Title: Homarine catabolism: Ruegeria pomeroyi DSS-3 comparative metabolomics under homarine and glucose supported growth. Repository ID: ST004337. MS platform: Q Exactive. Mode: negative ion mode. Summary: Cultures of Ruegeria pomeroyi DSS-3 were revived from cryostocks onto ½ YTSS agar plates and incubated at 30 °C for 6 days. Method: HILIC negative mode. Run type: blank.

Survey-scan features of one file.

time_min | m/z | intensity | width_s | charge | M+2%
3.21 | 205.1593 | 2.4e5 | 398 | - | -
3.21 | 61.1154 | 1.5e5 | 15 | - | -
3.21 | 186.0777 | 1.4e5 | 14 | - | -
3.21 | 147.0666 | 1.4e5 | 6 | - | -
3.21 | 144.0557 | 8.5e4 | 18 | - | -
3.21 | 198.0780 | 7.6e4 | 6 | - | -
3.21 | 161.0823 | 6.8e4 | 15 | - | -
3.21 | 149.0459 | 6.7e4 | 22 | - | -
3.21 | 190.0728 | 5.6e4 | 21 | - | -
3.21 | 133.0396 | 4.1e4 | 27 | - | -
3.22 | 292.1918 | 8.8e4 | 53 | - | -
3.22 | 208.9340 | 3.6e4 | 15 | - | -
3.24 | 159.0666 | 1.6e5 | 12 | - | -
3.24 | 131.0352 | 1.5e5 | 18 | - | -
3.24 | 66.0085 | 1.5e5 | 18 | - | -
3.24 | 69.0081 | 1.1e5 | 24 | - | -
3.24 | 173.0823 | 9.1e4 | 8 | - | -
3.24 | 63.9994 | 6.8e4 | 343 | - | -
3.24 | 189.0774 | 6.0e4 | 27 | - | -
3.24 | 158.0714 | 6.0e4 | 18 | - | -
3.24 | 184.0621 | 5.9e4 | 13 | - | -
3.24 | 119.0603 | 5.8e4 | 29 | - | -
3.24 | 164.0456 | 5.1e4 | 17 | - | -
3.24 | 140.0455 | 5.0e4 | 15 | - | -
3.24 | 84.0271 | 4.8e4 | 11 | - | -
3.24 | 110.0428 | 3.9e4 | 11 | - | -
3.25 | 61.0164 | 1.2e5 | 9 | - | -
3.25 | 82.9597 | 4.8e4 | 18 | - | -
3.25 | 116.0343 | 4.2e4 | 28 | - | -
3.25 | 283.6295 | 4.0e4 | 31 | - | -
3.27 | 148.0619 | 4.3e4 | 12 | - | -
3.27 | 161.0458 | 4.1e4 | 17 | - | -
3.27 | 87.0187 | 3.4e4 | 8 | - | -
3.27 | 123.8881 | 3.2e4 | 14 | - | -
3.28 | 233.0663 | 2.3e5 | 23 | - | -
3.28 | 243.0177 | 4.0e4 | 8 | - | -
3.28 | 157.0114 | 3.7e4 | 14 | - | -
3.28 | 265.1572 | 3.5e4 | 8 | - | -
3.30 | 474.2855 | 4.3e4 | 16 | - | -
3.32 | 146.0238 | 3.9e4 | 8 | - | -
3.33 | 174.9059 | 4.0e4 | 10 | - | -
3.33 | 129.0294 | 3.2e4 | 23 | - | -
3.35 | 116.0243 | 4.0e4 | 11 | - | -
3.35 | 224.7897 | 3.8e4 | 5 | - | -
3.36 | 226.9129 | 4.7e4 | 10 | - | -
3.36 | 128.0091 | 4.7e4 | 76 | - | -
3.36 | 123.0188 | 3.5e4 | 16 | - | -
3.38 | 248.0797 | 5.6e4 | 13 | - | -
3.38 | 84.0272 | 5.2e4 | 6 | - | -
3.38 | 202.0727 | 5.2e4 | 19 | - | -
3.38 | 119.0238 | 4.6e4 | 9 | - | -
3.38 | 215.0556 | 4.4e4 | 28 | - | -
3.38 | 160.0507 | 4.0e4 | 10 | - | -
3.38 | 339.1996 | 3.3e4 | 20 | - | -
3.39 | 178.8390 | 9.5e4 | 38 | - | -
3.41 | 178.0264 | 6.1e4 | 32 | - | -
3.41 | 187.0617 | 5.1e4 | 34 | - | -
3.41 | 80.9156 | 4.1e4 | 14 | - | -
3.41 | 188.0924 | 3.8e4 | 31 | - | -
3.43 | 206.1626 | 4.5e4 | 71 | - | -
3.43 | 337.3305 | 4.2e4 | 9 | - | -
3.43 | 133.0590 | 4.1e4 | 9 | - | -
3.43 | 61.0046 | 3.7e4 | 9 | - | -
3.44 | 61.0261 | 6.5e4 | 20 | - | -
3.44 | 277.1445 | 3.4e4 | 8 | - | -
3.46 | 87.0187 | 4.1e4 | 12 | - | -
3.47 | 194.9392 | 1.2e5 | 133 | - | -
3.49 | 155.9460 | 6.6e4 | 10 | - | -
3.49 | 169.8765 | 6.0e4 | 36 | - | -
3.49 | 76.0109 | 5.9e4 | 57 | - | -
3.49 | 156.9432 | 5.0e4 | 13 | - | -
3.49 | 164.0344 | 3.2e4 | 6 | - | -
3.51 | 206.0464 | 3.7e4 | 13 | - | -
3.52 | 61.0166 | 1.1e5 | 9 | - | -
3.52 | 222.7909 | 4.5e4 | 43 | - | -
3.54 | 357.0617 | 6.5e4 | 29 | - | -
3.54 | 226.9085 | 4.5e4 | 18 | - | -
3.55 | 473.2825 | 1.3e5 | 181 | - | -
3.55 | 169.0690 | 1.3e5 | 19 | - | -
3.55 | 174.9059 | 3.8e4 | 8 | - | -
3.57 | 161.0823 | 5.5e4 | 6 | - | -
3.57 | 135.9699 | 4.0e4 | 6 | - | -
3.57 | 161.0458 | 3.8e4 | 6 | - | -
3.57 | 265.1574 | 3.8e4 | 10 | - | -
3.57 | 139.0503 | 3.6e4 | 11 | - | -
3.57 | 132.0192 | 3.4e4 | 8 | - | -
3.58 | 198.0780 | 7.3e4 | 6 | - | -
3.58 | 190.0727 | 3.4e4 | 4 | - | -
3.60 | 112.0392 | 6.1e4 | 40 | - | -
3.62 | 160.9716 | 8.2e4 | 13 | - | -
3.62 | 78.9176 | 3.4e4 | 15 | - | -
3.63 | 238.1275 | 6.3e4 | 26 | - | -
3.63 | 61.0257 | 4.3e4 | 9 | - | -
3.63 | 234.9320 | 4.1e4 | 15 | - | -
3.65 | 158.0449 | 2.0e5 | 32 | - | -
3.65 | 150.9878 | 4.7e4 | 21 | - | -
3.65 | 134.0461 | 3.9e4 | 18 | - | -
3.65 | 152.0344 | 3.9e4 | 31 | - | -
3.66 | 123.8914 | 3.2e4 | 9 | - | -
3.68 | 67.0289 | 6.2e4 | 25 | - | -
